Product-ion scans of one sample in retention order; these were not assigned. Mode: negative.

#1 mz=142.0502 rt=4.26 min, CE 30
60.018, 100

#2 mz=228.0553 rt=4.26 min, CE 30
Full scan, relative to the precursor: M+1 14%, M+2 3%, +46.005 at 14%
130.088, 100

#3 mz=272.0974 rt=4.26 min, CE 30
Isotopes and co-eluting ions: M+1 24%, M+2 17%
130.088, 100 / 212.073, 8 / 59.014, 5 / 210.066, 5

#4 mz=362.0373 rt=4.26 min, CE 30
230.952, 100 / 326.019, 79 / 217.997, 65 / 217.003, 65
59.014, 51 / 230.943, 33

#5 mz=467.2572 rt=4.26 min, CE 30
138.057, 100 / 378.120, 55

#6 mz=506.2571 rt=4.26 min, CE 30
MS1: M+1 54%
470.034, 100 / 130.084, 53 / 127.053, 52 / 340.184, 43
126.022, 39 / 506.262, 26 / 364.130, 22 / 213.125, 17

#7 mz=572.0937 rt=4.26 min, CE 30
430.093, 100 / 468.180, 78 / 535.984, 56 / 130.087, 46
217.006, 36 / 485.274, 35 / 288.074, 34 / 272.098, 27
430.072, 25

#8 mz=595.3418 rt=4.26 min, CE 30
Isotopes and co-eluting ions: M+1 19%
595.343, 100 / 412.259, 6 / 551.345, 6 / 296.161, 4
145.100, 2 / 61.986, 1

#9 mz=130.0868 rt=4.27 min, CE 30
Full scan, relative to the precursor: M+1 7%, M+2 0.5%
45.004, 100 / 58.996, 76

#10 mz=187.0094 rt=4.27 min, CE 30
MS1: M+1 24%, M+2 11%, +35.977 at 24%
99.009, 100 / 59.016, 69

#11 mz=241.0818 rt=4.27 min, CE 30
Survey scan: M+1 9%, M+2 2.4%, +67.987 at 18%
158.967, 100 / 159.018, 100 / 114.971, 96 / 59.013, 91
71.016, 58 / 98.065, 20

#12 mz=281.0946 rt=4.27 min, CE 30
61.988, 100

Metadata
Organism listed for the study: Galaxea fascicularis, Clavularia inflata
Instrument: ABI Sciex 6600 TripleTOF
Material: whole coral holobiont
Treatment: heat stress (33 °C)
Method: HILIC, negative mode
Time: 72 h
Sample: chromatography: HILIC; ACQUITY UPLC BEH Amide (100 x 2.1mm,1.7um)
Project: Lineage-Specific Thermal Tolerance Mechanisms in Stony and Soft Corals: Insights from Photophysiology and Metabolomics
